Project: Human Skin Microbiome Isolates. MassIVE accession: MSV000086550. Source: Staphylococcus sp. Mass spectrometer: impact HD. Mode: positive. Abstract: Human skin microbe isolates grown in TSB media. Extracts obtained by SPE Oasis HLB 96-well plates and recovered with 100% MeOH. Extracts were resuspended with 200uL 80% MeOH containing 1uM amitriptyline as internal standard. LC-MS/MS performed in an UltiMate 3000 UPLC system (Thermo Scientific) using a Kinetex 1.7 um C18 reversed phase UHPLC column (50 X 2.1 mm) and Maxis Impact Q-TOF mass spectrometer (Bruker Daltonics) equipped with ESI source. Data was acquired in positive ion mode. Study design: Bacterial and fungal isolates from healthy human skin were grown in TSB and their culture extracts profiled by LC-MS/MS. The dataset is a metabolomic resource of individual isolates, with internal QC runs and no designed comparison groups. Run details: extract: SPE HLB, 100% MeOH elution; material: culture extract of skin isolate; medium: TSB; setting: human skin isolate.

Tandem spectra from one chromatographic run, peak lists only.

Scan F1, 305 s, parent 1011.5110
344.147 (100), 1011.509 (96), 509.166 (34), 362.094 (27), 212.085 (20), 327.120 (19), 345.149 (17), 120.054 (17), 608.238 (16), 344.083 (12)

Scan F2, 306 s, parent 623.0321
540.004 (100), 623.031 (94), 477.985 (39), 558.015 (31), 393.963 (22), 475.989 (21), 455.983 (20), 413.970 (15), 415.967 (13), 331.943 (12)

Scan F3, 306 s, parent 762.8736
120.054 (100), 344.081 (85), 229.048 (62), 362.093 (57), 104.024 (45), 509.168 (39), 219.132 (39), 247.059 (38), 235.092 (38), 160.021 (30)

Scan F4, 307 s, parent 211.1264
154.051 (100), 98.031 (99), 211.126 (87), 138.104 (86), 70.031 (54), 183.128 (34), 114.064 (32), 86.065 (27), 72.011 (18), 153.043 (16)

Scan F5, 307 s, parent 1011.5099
344.147 (100), 1011.509 (63), 509.167 (35), 362.095 (32), 327.119 (20), 120.055 (20), 212.085 (19), 344.082 (17), 345.150 (16), 608.238 (14)

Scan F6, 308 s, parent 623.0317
540.004 (100), 623.031 (92), 477.985 (39), 558.014 (31), 393.963 (21), 475.990 (20), 455.982 (19), 413.971 (14), 415.966 (13), 331.944 (12)

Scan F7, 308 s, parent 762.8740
120.054 (100), 344.081 (44), 129.077 (43), 362.093 (40), 203.049 (37), 229.047 (35), 228.118 (33), 263.083 (25), 248.124 (21), 247.058 (20)

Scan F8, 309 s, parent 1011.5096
344.147 (100), 1011.513 (49), 509.169 (24), 362.092 (24), 120.053 (21), 608.240 (17), 212.084 (17), 327.120 (15), 345.146 (13), 344.083 (10)

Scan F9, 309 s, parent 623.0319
540.004 (100), 623.032 (87), 477.985 (38), 558.015 (32), 393.964 (22), 475.990 (22), 455.982 (21), 413.970 (15), 415.966 (14), 331.943 (13)

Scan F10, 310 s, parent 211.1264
98.031 (100), 154.051 (87), 138.103 (81), 70.031 (76), 211.126 (71), 114.065 (54), 183.129 (41), 86.065 (39), 153.043 (20), 194.100 (14)

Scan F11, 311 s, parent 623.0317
540.004 (100), 623.032 (88), 477.986 (44), 558.015 (36), 475.989 (26), 393.963 (25), 455.982 (24), 413.971 (16), 415.966 (16), 331.944 (14)

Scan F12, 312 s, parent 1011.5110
344.147 (100), 1011.516 (25), 327.122 (22), 212.085 (17), 509.165 (15), 344.080 (13), 362.093 (10), 345.147 (9), 120.054 (8), 608.249 (8)

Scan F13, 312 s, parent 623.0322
540.004 (100), 623.032 (85), 477.985 (39), 558.015 (33), 393.963 (24), 475.990 (23), 455.983 (21), 415.967 (14), 413.970 (14), 331.944 (12)

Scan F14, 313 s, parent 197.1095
154.051 (100), 98.031 (56), 169.111 (37), 70.032 (37), 197.110 (35), 124.086 (34), 72.048 (14), 141.115 (13), 137.047 (12), 153.043 (10)

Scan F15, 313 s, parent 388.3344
283.250 (100), 132.077 (89), 284.253 (22), 388.334 (17), 150.090 (8), 133.077 (6), 130.976 (5), 114.064 (5)

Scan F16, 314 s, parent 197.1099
154.051 (100), 98.030 (63), 70.031 (46), 124.086 (40), 197.109 (36), 169.112 (35), 72.048 (16), 141.115 (14), 100.046 (13), 180.082 (13)

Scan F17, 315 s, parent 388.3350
283.250 (100), 132.078 (52), 284.254 (25), 150.090 (10), 114.064 (9), 133.081 (8), 388.334 (8), 130.978 (6), 70.032 (4), 88.044 (4)

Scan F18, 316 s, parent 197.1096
154.051 (100), 98.031 (74), 70.032 (52), 197.110 (39), 124.085 (33), 169.111 (32), 100.047 (27), 153.044 (21), 72.047 (14), 195.096 (11)

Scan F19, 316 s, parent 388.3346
283.250 (100), 132.077 (66), 284.253 (29), 225.029 (18), 114.064 (12), 388.336 (11), 223.054 (10), 299.051 (7), 133.078 (7), 370.079 (6)

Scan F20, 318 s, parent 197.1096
154.050 (100), 98.030 (77), 70.032 (49), 197.109 (37), 124.085 (36), 169.110 (31), 72.048 (27), 141.112 (19), 153.042 (16), 100.048 (9)

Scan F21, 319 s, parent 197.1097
154.051 (100), 98.031 (46), 197.110 (38), 124.086 (37), 70.032 (35), 169.112 (24), 153.044 (18), 72.048 (15), 141.116 (11), 112.000 (8)

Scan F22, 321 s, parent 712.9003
231.062 (100), 120.054 (53), 129.078 (48), 302.105 (45), 417.135 (41), 201.104 (40), 286.128 (34), 86.066 (30), 307.100 (26), 258.090 (23)

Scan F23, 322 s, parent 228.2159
228.215 (100), 102.063 (18), 88.045 (11), 86.029 (10), 116.080 (9), 125.044 (7), 74.027 (7), 148.065 (5)

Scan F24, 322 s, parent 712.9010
231.065 (100), 120.054 (53), 86.066 (48), 302.104 (42), 201.104 (39), 417.135 (37), 129.076 (29), 258.093 (29), 307.100 (24), 286.127 (21)

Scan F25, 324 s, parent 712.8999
231.065 (100), 86.065 (67), 417.138 (55), 302.105 (44), 129.077 (39), 120.054 (35), 201.105 (34), 229.102 (25), 530.228 (22), 258.094 (20)

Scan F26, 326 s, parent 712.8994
231.064 (100), 120.054 (54), 417.137 (46), 201.104 (43), 129.076 (40), 86.066 (34), 302.105 (30), 229.102 (26), 286.130 (21), 530.224 (19)

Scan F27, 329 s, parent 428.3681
309.267 (100), 310.271 (22), 428.368 (6)

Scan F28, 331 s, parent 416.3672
297.267 (100), 298.271 (26), 283.250 (15), 416.365 (7)

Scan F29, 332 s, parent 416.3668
297.267 (100), 283.250 (92), 284.254 (29), 298.271 (27), 416.366 (10)

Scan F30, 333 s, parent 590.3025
311.284 (100), 312.285 (24), 547.284 (6), 510.340 (5), 244.069 (5), 130.979 (4)

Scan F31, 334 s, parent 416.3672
283.250 (100), 297.267 (90), 284.253 (26), 298.269 (23), 416.367 (11)

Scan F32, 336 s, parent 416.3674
283.250 (100), 297.267 (36), 284.254 (27), 119.059 (5), 298.272 (5)

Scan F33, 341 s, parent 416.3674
311.283 (100), 132.076 (74), 312.286 (33), 416.367 (23), 251.032 (12), 114.063 (10), 283.250 (7), 133.080 (7), 150.089 (6), 307.099 (6)

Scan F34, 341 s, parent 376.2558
145.077 (100), 119.059 (69), 159.094 (56), 86.029 (36), 376.256 (24), 117.042 (18), 185.112 (16), 157.079 (13), 160.100 (11), 120.060 (9)

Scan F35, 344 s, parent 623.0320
540.004 (100), 623.031 (90), 477.986 (37), 558.015 (31), 393.963 (24), 475.990 (22), 455.982 (19), 413.970 (15), 331.944 (13), 415.967 (12)

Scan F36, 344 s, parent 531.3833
531.384 (100), 311.283 (20), 307.098 (4), 363.163 (3), 102.062 (3), 312.288 (3), 356.315 (2), 408.346 (1), 127.061 (1), 529.354 (1)

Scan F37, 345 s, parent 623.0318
540.004 (100), 623.031 (87), 477.985 (36), 558.015 (33), 393.964 (24), 475.990 (24), 455.983 (21), 413.970 (14), 415.967 (14), 331.944 (13)

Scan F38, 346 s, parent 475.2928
307.097 (100), 251.032 (99), 363.163 (65), 364.167 (18), 252.035 (17), 308.100 (12)

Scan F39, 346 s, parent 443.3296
443.329 (100), 309.268 (5), 120.053 (3), 86.066 (2)

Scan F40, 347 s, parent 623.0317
540.004 (100), 623.031 (86), 477.984 (37), 558.014 (31), 393.963 (24), 475.989 (22), 455.983 (20), 413.972 (15), 415.965 (13), 331.944 (13)

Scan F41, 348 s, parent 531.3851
531.384 (100), 363.161 (28), 307.096 (8), 251.032 (4), 171.053 (4), 311.284 (4), 483.321 (4), 419.223 (4), 357.322 (4), 70.032 (4)

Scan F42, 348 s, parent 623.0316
540.004 (100), 623.031 (85), 477.985 (37), 558.015 (33), 393.963 (25), 475.989 (23), 455.982 (20), 413.970 (15), 415.966 (14), 331.943 (12)

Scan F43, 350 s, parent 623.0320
540.003 (100), 623.031 (84), 477.984 (39), 558.014 (33), 475.989 (25), 393.963 (24), 455.983 (22), 413.970 (15), 415.966 (15), 331.944 (14)

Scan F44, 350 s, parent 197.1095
154.051 (100), 98.031 (71), 70.031 (50), 124.086 (46), 169.111 (38), 197.110 (25), 153.043 (16), 100.046 (12), 152.087 (9), 126.051 (9)

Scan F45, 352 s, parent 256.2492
256.249 (100), 88.045 (10), 102.062 (10), 116.080 (5), 130.097 (3), 74.027 (3), 155.037 (2), 71.053 (2), 229.044 (2), 172.150 (1)

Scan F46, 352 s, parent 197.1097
154.051 (100), 98.031 (70), 197.110 (44), 124.086 (42), 70.032 (32), 169.113 (27), 72.047 (23), 141.113 (17), 153.041 (17), 155.054 (13)

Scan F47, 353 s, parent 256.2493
256.249 (100), 130.096 (11), 102.062 (9), 195.095 (8), 88.046 (5), 172.146 (5), 74.027 (4)

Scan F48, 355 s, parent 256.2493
256.248 (100), 102.062 (11), 88.045 (9), 116.079 (4), 144.114 (4), 97.033 (3)

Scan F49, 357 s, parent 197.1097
154.051 (100), 98.031 (65), 124.085 (44), 70.032 (38), 197.110 (26), 169.112 (26), 153.045 (17), 137.048 (8), 155.051 (8), 141.115 (8)

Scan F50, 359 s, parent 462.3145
462.313 (100), 350.186 (14), 299.054 (9), 459.350 (9), 351.187 (5)

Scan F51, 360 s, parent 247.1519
124.061 (100), 154.051 (40), 120.054 (29), 148.064 (18), 98.030 (15), 107.032 (8), 93.040 (7), 125.057 (5)

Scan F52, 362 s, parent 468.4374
368.344 (100), 311.284 (89), 468.437 (44), 369.347 (31), 328.309 (17), 312.287 (13), 102.063 (9), 370.353 (6), 85.032 (6), 329.311 (6)

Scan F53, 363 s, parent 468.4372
368.345 (100), 311.283 (72), 468.434 (34), 369.346 (30), 312.287 (15), 328.313 (11), 102.062 (11), 329.315 (6), 394.358 (4), 128.079 (4)

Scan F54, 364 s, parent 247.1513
124.061 (100), 148.064 (30), 120.053 (28), 154.051 (25), 98.031 (10), 83.028 (7), 125.046 (5)

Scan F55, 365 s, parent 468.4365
368.345 (100), 311.286 (60), 468.441 (29), 369.350 (22), 102.062 (22), 328.312 (16), 312.286 (15), 184.147 (6), 370.351 (6), 86.065 (5)

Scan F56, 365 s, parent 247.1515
124.061 (100), 120.055 (29), 154.050 (28), 148.063 (18), 125.063 (16), 172.091 (11), 98.029 (10), 165.092 (9), 70.032 (9), 153.043 (7)

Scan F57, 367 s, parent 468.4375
368.345 (100), 311.284 (73), 468.436 (54), 328.311 (24), 369.347 (23), 312.287 (19), 102.062 (13), 85.033 (6), 212.221 (6), 123.089 (6)

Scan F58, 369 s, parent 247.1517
124.062 (100), 120.054 (38), 154.050 (16), 148.063 (13), 165.090 (6), 107.030 (6), 172.092 (5), 125.046 (5), 98.028 (4)

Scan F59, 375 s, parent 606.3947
606.394 (100), 603.444 (7), 604.454 (5), 144.054 (5), 147.052 (4), 309.269 (4), 603.299 (4), 249.138 (4), 603.373 (4), 266.102 (3)

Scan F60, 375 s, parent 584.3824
584.381 (100), 558.013 (20), 89.030 (5), 475.986 (5), 133.063 (5), 581.261 (4), 177.090 (4), 166.071 (4), 184.869 (4), 232.112 (3)

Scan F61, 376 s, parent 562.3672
562.367 (100), 559.131 (14), 560.127 (10), 559.420 (7), 560.414 (4), 133.061 (4), 194.986 (4), 559.521 (4), 166.068 (3), 377.206 (3)

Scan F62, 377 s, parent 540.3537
540.354 (100), 256.249 (15), 497.280 (13), 369.328 (10), 311.285 (10), 282.266 (9), 283.254 (9), 299.048 (6), 133.061 (6), 284.999 (6)

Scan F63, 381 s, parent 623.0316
540.004 (100), 623.032 (87), 477.985 (41), 558.015 (34), 393.963 (24), 475.990 (24), 455.983 (20), 413.970 (16), 415.966 (15), 331.944 (14)

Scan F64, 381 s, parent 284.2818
284.282 (100), 88.045 (12), 102.063 (5), 121.073 (3), 135.094 (3)

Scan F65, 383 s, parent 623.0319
540.004 (100), 623.031 (83), 477.985 (42), 558.014 (32), 393.963 (25), 475.989 (25), 455.982 (21), 413.971 (17), 331.944 (16), 415.966 (14)

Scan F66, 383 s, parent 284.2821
284.282 (100), 102.063 (19), 88.046 (11), 116.082 (5), 93.039 (3), 282.207 (3), 69.037 (3), 89.051 (3), 97.073 (3), 72.011 (3)

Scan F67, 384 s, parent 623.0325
540.004 (100), 623.032 (87), 477.985 (40), 558.015 (35), 393.963 (26), 475.990 (25), 455.984 (22), 413.971 (16), 415.967 (15), 331.945 (14)

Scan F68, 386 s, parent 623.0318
540.004 (100), 623.032 (86), 477.984 (38), 558.015 (31), 393.963 (23), 455.982 (22), 475.989 (21), 413.970 (17), 415.966 (13), 331.944 (13)

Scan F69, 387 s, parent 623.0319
540.004 (100), 623.031 (79), 477.986 (36), 558.015 (32), 475.989 (24), 393.963 (23), 455.982 (20), 413.970 (16), 415.966 (15), 331.943 (14)

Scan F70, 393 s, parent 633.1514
633.151 (100), 357.058 (20), 355.065 (15), 299.049 (13), 361.019 (10), 356.058 (10), 225.043 (9), 286.993 (9), 223.049 (8), 301.048 (7)

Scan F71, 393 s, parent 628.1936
355.060 (100), 299.050 (53), 223.046 (45), 284.996 (44), 356.061 (41), 359.020 (29), 357.059 (24), 225.026 (22), 300.050 (20), 625.035 (18)

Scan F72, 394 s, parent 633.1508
633.148 (100), 357.058 (30), 223.048 (18), 355.064 (17), 286.996 (13), 301.047 (12), 356.062 (12), 299.051 (11), 225.045 (11), 284.997 (10)

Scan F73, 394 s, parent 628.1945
355.061 (100), 223.047 (53), 299.050 (52), 284.997 (51), 225.026 (43), 356.061 (36), 357.059 (31), 359.020 (23), 625.033 (15), 266.986 (14)

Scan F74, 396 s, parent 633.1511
633.149 (100), 357.057 (29), 299.049 (16), 225.046 (15), 355.057 (15), 223.048 (13), 286.996 (12), 356.063 (12), 300.054 (12), 225.028 (11)

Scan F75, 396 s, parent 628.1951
355.061 (100), 299.051 (68), 223.047 (55), 284.997 (53), 356.062 (35), 357.057 (24), 225.027 (23), 359.019 (21), 285.997 (19), 300.049 (18)

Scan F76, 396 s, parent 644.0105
642.423 (100), 283.249 (16), 255.216 (8), 311.282 (5), 284.253 (5)

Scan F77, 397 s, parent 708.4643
708.467 (100), 537.487 (7), 177.095 (6), 705.368 (5), 89.028 (4), 166.067 (4), 523.462 (4), 254.132 (4), 188.081 (3)

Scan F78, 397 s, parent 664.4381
664.437 (100), 133.061 (4), 311.284 (4), 283.250 (3), 166.067 (3), 210.099 (2), 89.031 (2), 495.261 (2), 622.028 (2), 188.082 (2)

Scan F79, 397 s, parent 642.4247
642.424 (100), 283.250 (11), 133.061 (4), 640.585 (4), 177.092 (4), 255.218 (2), 144.052 (2), 166.068 (2), 311.283 (2), 284.252 (2)

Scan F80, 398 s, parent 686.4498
686.449 (100), 194.985 (9), 133.059 (5), 177.095 (3), 684.458 (3), 221.122 (3), 311.281 (3), 85.070 (3), 455.259 (3)

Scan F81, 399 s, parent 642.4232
642.424 (100), 283.251 (10), 640.586 (8), 255.219 (5), 166.068 (4), 311.285 (3), 177.091 (3), 312.286 (2), 284.259 (2), 133.060 (2)

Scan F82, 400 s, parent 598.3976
598.397 (100), 133.060 (4), 144.054 (2), 596.597 (2), 177.091 (1), 89.029 (1), 188.080 (1), 377.205 (1), 117.065 (1), 421.235 (1)

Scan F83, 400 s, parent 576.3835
576.382 (100), 133.061 (3), 89.029 (2), 177.091 (2), 144.053 (2), 377.210 (1), 166.067 (1), 421.234 (1), 188.082 (1), 333.177 (1)

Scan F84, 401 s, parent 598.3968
598.396 (100), 166.070 (3), 133.061 (2), 144.054 (2), 596.604 (2), 312.315 (2), 89.029 (2), 177.091 (2), 377.207 (1), 188.082 (1)

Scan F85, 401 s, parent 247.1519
124.061 (100), 148.064 (27), 154.051 (24), 120.055 (23), 165.091 (11), 98.031 (11), 107.032 (9), 125.065 (7), 103.024 (5), 70.031 (4)

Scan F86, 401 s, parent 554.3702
554.369 (100), 229.138 (4), 133.062 (2), 166.068 (2), 211.125 (2), 551.629 (2), 144.051 (2), 177.092 (2), 89.029 (1), 421.232 (1)

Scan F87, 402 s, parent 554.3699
554.369 (100), 229.137 (4), 177.092 (2), 551.629 (2), 89.029 (2), 144.052 (2), 133.062 (2), 552.371 (1), 211.128 (1), 377.207 (1)

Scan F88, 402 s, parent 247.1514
124.061 (100), 148.062 (21), 120.054 (12), 154.051 (10), 98.032 (6), 125.061 (5), 165.090 (5), 107.033 (4)

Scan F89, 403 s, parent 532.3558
532.355 (100), 177.092 (3), 133.061 (3), 361.184 (2), 495.298 (2), 89.030 (2), 162.887 (2), 377.178 (1), 417.246 (1), 525.287 (1)

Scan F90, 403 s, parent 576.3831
576.382 (100), 177.091 (4), 144.052 (3), 166.069 (3), 133.063 (3), 188.082 (2), 569.314 (2), 109.074 (2), 377.207 (2), 574.352 (1)

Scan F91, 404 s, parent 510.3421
510.342 (100), 256.251 (7), 105.042 (3), 283.248 (3), 257.250 (2), 85.069 (2), 188.080 (2), 481.258 (2), 133.060 (2), 311.283 (2)

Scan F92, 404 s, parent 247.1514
124.061 (100), 148.064 (25), 120.054 (19), 154.050 (14), 107.032 (8), 165.092 (7), 125.064 (5)

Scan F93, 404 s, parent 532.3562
532.356 (100), 495.298 (21), 361.182 (21), 417.247 (13), 473.314 (8), 362.184 (4), 496.301 (4), 418.252 (4), 89.029 (3), 282.270 (3)

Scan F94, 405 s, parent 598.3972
598.397 (100), 417.247 (10), 361.183 (7), 596.595 (7), 473.312 (4), 312.310 (3), 166.064 (3), 299.246 (3), 362.197 (3), 558.017 (3)

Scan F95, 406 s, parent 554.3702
554.368 (100), 229.138 (11), 211.127 (7), 551.631 (6), 355.059 (5), 144.053 (4), 283.249 (4), 326.193 (3), 299.046 (3), 298.262 (3)

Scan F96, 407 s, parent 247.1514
124.061 (100), 120.055 (21), 148.063 (17), 154.051 (16), 107.032 (8), 165.091 (6)

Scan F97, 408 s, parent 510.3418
510.342 (100), 256.252 (12), 283.252 (7), 171.040 (4), 105.040 (3), 285.234 (3), 425.828 (3), 481.816 (3), 166.070 (3), 274.259 (3)

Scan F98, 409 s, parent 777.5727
777.572 (100), 481.425 (3), 194.983 (2), 609.540 (1), 607.570 (1), 125.104 (1)

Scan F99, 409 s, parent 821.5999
821.601 (100), 523.475 (3)

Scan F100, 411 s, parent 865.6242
865.628 (100), 862.481 (12), 861.995 (8), 862.997 (5), 162.885 (4), 565.511 (3), 863.636 (3)
